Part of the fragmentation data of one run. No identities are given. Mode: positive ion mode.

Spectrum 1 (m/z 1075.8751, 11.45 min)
171.0133 28
197.0109 24
213.0064 37
214.9850 26
229.0013 100
232.9955 22
247.0119 27
281.1058 22
602.4897 40
770.6705 24

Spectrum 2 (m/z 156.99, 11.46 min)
111.0748 4
115.9642 100
116.9722 3
133.9746 20

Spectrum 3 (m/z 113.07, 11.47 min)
102.9548 4
111.0927 5
113.0712 100

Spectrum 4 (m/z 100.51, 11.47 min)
100.0396 6
100.0509 16
100.0760 100
100.1124 13
100.9570 1

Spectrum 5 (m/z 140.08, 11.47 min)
116.9721 100
122.0714 17
123.0553 3
123.0918 5
140.0817 27

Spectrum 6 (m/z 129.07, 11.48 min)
111.0806 4
111.0918 6
112.0953 100

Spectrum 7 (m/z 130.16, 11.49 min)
112.9670 28
113.0989 1
113.1072 1
113.9638 35
130.1590 100

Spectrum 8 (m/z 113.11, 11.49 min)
100.1102 3
113.1074 100

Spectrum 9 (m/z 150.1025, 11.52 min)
109.0763 17
110.0603 4
110.0841 17
119.0856 3
122.9647 1
123.0916 1
133.0758 14
150.1023 100

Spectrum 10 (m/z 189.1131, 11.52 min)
107.0606 42
118.9495 1
121.9726 2
148.0867 58
172.0866 2
189.1133 100

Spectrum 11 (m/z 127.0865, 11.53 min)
109.0763 34
109.1016 2
110.0601 6
110.0967 2
116.9719 3
127.0867 100

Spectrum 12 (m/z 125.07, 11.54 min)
107.0607 1
108.0561 2
108.0642 1
125.0710 100

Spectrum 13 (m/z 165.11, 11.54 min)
107.0606 29
123.0917 2
124.0870 23
148.0867 71
165.1133 100

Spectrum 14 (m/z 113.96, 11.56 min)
100.0062 46
104.9544 2
107.0525 1
108.9584 9
113.9639 100

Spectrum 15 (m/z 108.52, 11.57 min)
108.0811 100

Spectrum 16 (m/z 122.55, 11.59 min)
100.0247 100
113.9637 5
118.0350 18

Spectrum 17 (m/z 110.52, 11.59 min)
102.9566 100
106.0155 79

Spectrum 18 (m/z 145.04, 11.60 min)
103.9559 17
104.0090 4
121.9663 100
122.0194 94

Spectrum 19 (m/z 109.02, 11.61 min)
104.6747 100

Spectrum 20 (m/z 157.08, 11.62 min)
113.9641 5
115.9644 100
116.9719 2
126.9554 11
133.9501 7
133.9761 17
144.9658 4
151.9605 3
151.9786 3
157.0835 24

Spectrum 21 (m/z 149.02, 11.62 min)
105.0336 15
107.9506 8
113.9637 3
121.0285 18
121.9662 6
125.9610 5
130.9665 14
131.0488 4
141.9692 4
149.0232 100

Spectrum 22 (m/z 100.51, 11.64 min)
100.0248 1
100.0760 100
100.1124 7
100.9571 6

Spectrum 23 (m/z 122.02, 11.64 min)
104.0090 5
116.9663 65
122.0193 100

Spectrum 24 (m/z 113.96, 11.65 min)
100.0064 2
108.9589 2
113.9638 100

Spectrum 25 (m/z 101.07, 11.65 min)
100.9571 7
100.9889 6
101.0605 54
101.0713 100
101.0793 64

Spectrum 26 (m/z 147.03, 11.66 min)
105.9540 12
122.0190 2
123.9644 100
124.0149 41
128.9508 7
139.9816 3
142.0257 2

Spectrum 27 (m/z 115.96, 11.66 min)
113.0790 70
113.9636 100

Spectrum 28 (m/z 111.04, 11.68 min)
102.9567 100
106.0153 55

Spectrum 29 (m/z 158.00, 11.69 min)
102.0916 3
106.9922 78
111.9684 9
125.0025 100
129.9785 2
139.9820 3
158.0027 5

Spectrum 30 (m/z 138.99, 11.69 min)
113.9638 27
115.9702 100
116.9722 21
121.0284 10
121.0396 4
121.1013 5
124.9770 3
131.9742 6

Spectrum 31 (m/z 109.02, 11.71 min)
106.9654 100

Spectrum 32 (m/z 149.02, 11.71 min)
105.0336 18
107.9506 25
115.9702 6
121.0285 16
121.9662 4
125.9610 16
130.9663 44
131.0489 4
138.9858 3
149.0231 100

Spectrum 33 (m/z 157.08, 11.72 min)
105.9553 17
113.9637 11
115.9645 71
123.9659 13
126.9554 100
133.9499 53
142.9775 13
144.9657 43
151.9601 21
157.0835 58

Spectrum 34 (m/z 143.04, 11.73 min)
101.0712 5
101.9506 4
102.0133 13
113.9639 14
114.9658 29
116.9663 4
117.9664 7
119.9613 5
120.0236 100
132.9762 8

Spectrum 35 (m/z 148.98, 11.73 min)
105.0338 32
107.9506 45
115.9702 9
121.0285 24
121.9662 4
125.9611 28
130.9663 77
131.0492 6
138.9858 4
148.9769 100

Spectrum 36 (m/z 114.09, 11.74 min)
108.9584 4
114.0915 100

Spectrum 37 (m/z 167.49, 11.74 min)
102.9705 27
115.9701 6
116.9663 100
125.9863 15
139.9820 89
143.9749 24
143.9964 11
144.9606 30
149.0233 6
154.9692 10

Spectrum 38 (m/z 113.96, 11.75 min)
104.8167 1
108.9588 2
113.9638 100

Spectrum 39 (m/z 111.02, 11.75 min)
105.1320 88
106.0155 100

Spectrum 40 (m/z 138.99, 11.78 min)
113.9638 11
114.9709 3
115.9702 100
116.9722 5
121.0285 6
121.1011 2

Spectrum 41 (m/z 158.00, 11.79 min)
106.9922 74
111.9686 14
125.0025 100
129.9787 3
158.0027 4

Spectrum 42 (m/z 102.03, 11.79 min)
102.0916 100
102.1281 50
102.3066 5

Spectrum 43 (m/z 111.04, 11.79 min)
102.9566 92
103.9543 100

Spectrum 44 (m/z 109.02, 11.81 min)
109.0652 54
109.0761 9
109.1013 100

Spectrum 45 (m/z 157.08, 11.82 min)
105.9554 16
113.9640 6
115.9645 45
126.9555 100
133.9501 56
139.1114 5
142.9782 12
144.9659 32
151.9603 16
157.0833 90

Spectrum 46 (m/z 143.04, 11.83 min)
102.0133 14
113.9639 26
114.9659 47
116.9666 10
117.9662 10
118.9627 5
120.0237 100
125.0962 5
131.9741 5
132.9766 14

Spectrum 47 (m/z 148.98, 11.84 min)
105.0338 45
107.9506 46
115.9702 20
121.0285 37
121.9663 8
125.9610 31
130.9663 85
131.0495 11
138.9860 11
148.9769 100

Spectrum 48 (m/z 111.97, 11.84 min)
106.9633 8
111.9687 100

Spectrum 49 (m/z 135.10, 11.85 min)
105.0699 15
107.0493 23
107.0858 100
116.9662 14

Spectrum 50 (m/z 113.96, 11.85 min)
100.4620 1
108.9585 2
113.9638 100

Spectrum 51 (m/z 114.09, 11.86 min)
108.9584 9
114.0914 100

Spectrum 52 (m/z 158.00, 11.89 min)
106.9922 73
111.9686 17
125.0025 100
129.9789 4
158.0035 4

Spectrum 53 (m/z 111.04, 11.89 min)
111.0440 59
111.0807 100

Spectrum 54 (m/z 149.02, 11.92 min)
105.0337 17
107.9506 16
115.9703 8
121.0285 15
121.0396 2
125.9610 10
130.9663 29
131.0488 4
138.9862 5
149.0232 100

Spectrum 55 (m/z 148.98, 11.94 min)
105.0338 48
107.9506 42
115.9701 27
121.0286 47
121.9662 7
125.9610 28
130.9663 79
131.0492 12
138.9859 13
148.9769 100

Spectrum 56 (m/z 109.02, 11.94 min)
109.0651 55
109.0763 13
109.1014 100

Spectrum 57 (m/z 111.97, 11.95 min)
106.9631 12
111.9687 100

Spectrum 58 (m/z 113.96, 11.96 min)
101.8061 1
108.9583 2
113.9638 100

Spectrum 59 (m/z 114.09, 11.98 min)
108.9586 13
114.0915 100

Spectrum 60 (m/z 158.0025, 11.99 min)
106.9922 71
111.9685 16
125.0025 100
129.9788 4
158.0033 4

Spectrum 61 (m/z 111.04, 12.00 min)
107.9549 100

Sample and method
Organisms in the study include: Homo sapiens, Felis catus
Acquired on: qExactive
Study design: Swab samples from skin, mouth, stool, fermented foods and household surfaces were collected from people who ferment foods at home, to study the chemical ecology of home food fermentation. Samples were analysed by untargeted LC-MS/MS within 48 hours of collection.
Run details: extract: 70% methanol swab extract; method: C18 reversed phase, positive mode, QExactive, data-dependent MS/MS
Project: Fermentation Festival Samples GNPS
